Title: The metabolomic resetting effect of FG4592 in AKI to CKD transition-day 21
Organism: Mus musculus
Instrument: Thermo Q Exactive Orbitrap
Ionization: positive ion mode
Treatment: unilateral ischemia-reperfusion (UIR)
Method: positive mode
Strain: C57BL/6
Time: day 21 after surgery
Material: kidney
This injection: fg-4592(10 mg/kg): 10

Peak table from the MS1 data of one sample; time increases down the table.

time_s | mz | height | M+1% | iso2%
244 | 119.0 | 2.9e5 | - | -
244 | 392.3 | 2.7e5 | - | -
244 | 218.1 | 2.4e5 | - | -
244 | 112.1 | 2.3e5 | - | -
246 | 153.1 | 4.3e5 | - | -
246 | 140.1 | 3.4e5 | - | -
246 | 84.1 | 2.4e5 | - | -
246 | 135.9 | 2.4e5 | - | -
246 | 139.0 | 2.3e5 | - | -
246 | 163.1 | 2.1e5 | - | -
247 | 142.0 | 8.9e5 | - | -
247 | 144.1 | 8.7e5 | - | -
247 | 107.1 | 4.0e5 | - | -
247 | 182.1 | 3.2e5 | - | -
247 | 169.1 | 2.9e5 | - | -
247 | 152.1 | 2.8e5 | - | -
247 | 117.1 | 2.3e5 | - | -
249 | 143.0 | 1.1e6 | 18 | -
249 | 176.0 | 9.1e5 | - | -
249 | 217.2 | 7.5e5 | - | -
249 | 114.1 | 7.2e5 | - | -
249 | 120.1 | 5.3e5 | - | -
249 | 98.1 | 2.8e5 | - | -
249 | 88.0 | 2.7e5 | - | -
249 | 220.1 | 2.4e5 | - | -
249 | 102.0 | 2.0e5 | - | -
250 | 123.1 | 2.4e6 | - | -
250 | 127.0 | 2.3e6 | 16 | 25
250 | 171.1 | 2.3e6 | - | -
250 | 102.1 | 2.0e6 | - | -
250 | 133.1 | 1.4e6 | - | -
250 | 144.1 | 8.6e5 | - | -
250 | 130.1 | 7.7e5 | - | -
250 | 107.1 | 5.3e5 | - | -
250 | 187.0 | 5.3e5 | - | -
250 | 158.1 | 4.8e5 | - | -
250 | 308.1 | 4.1e5 | - | -
250 | 140.0 | 3.4e5 | - | -
250 | 314.1 | 2.9e5 | - | -
250 | 436.3 | 2.1e5 | - | -
252 | 113.0 | 2.3e6 | - | -
252 | 159.0 | 1.8e6 | - | -
252 | 128.1 | 1.2e6 | - | -
252 | 153.0 | 1.0e6 | - | -
252 | 144.1 | 9.0e5 | - | -
252 | 160.0 | 8.9e5 | - | -
252 | 126.1 | 8.5e5 | - | -
252 | 194.1 | 6.4e5 | 23 | -
252 | 132.0 | 6.2e5 | - | -
252 | 138.1 | 4.8e5 | - | -
252 | 120.1 | 4.7e5 | - | -
252 | 140.1 | 3.8e5 | - | -
252 | 128.0 | 3.6e5 | - | -
252 | 84.1 | 2.2e5 | - | -
252 | 168.1 | 2.2e5 | - | -
253 | 187.1 | 3.1e5 | - | -
253 | 154.1 | 2.5e5 | - | -
255 | 358.1 | 8.7e5 | 18 | -
255 | 152.1 | 2.8e5 | - | -
255 | 220.1 | 2.4e5 | - | -
255 | 229.2 | 2.0e5 | - | -
256 | 123.1 | 2.0e6 | - | -
256 | 160.0 | 7.8e5 | - | -
256 | 156.0 | 4.9e5 | - | -
256 | 99.1 | 4.7e5 | - | -
256 | 145.1 | 2.0e5 | - | -
258 | 308.1 | 4.9e5 | - | -
258 | 237.2 | 4.7e5 | - | -
258 | 121.0 | 3.3e5 | - | -
258 | 140.1 | 3.3e5 | - | -
258 | 182.1 | 3.2e5 | - | -
259 | 127.0 | 2.2e6 | 15 | -
259 | 153.0 | 9.5e5 | - | -
259 | 129.1 | 7.2e5 | - | -
259 | 153.1 | 3.8e5 | - | -
259 | 262.0 | 3.6e5 | - | -
259 | 131.1 | 3.0e5 | - | -
259 | 99.0 | 2.6e5 | - | -
259 | 172.2 | 2.6e5 | - | -
261 | 102.1 | 1.2e6 | - | -
261 | 115.0 | 5.6e5 | - | -
261 | 83.1 | 4.7e5 | - | -
261 | 217.2 | 3.3e5 | - | -
261 | 261.1 | 2.3e5 | - | -
262 | 205.1 | 2.6e6 | 16 | 4
262 | 144.1 | 9.3e5 | - | -
262 | 160.0 | 7.7e5 | - | -
262 | 194.1 | 7.5e5 | - | -
262 | 140.1 | 3.1e5 | - | -
262 | 85.0 | 2.4e5 | - | -
262 | 125.1 | 2.3e5 | - | -
262 | 170.1 | 2.2e5 | - | -
264 | 187.1 | 3.4e5 | - | -
264 | 169.1 | 2.9e5 | - | -
264 | 155.1 | 2.5e5 | - | -
264 | 101.1 | 2.1e5 | - | -
265 | 126.1 | 7.6e5 | - | -
265 | 151.1 | 4.4e5 | - | -
265 | 138.1 | 4.1e5 | - | -
265 | 88.1 | 2.6e5 | - | -
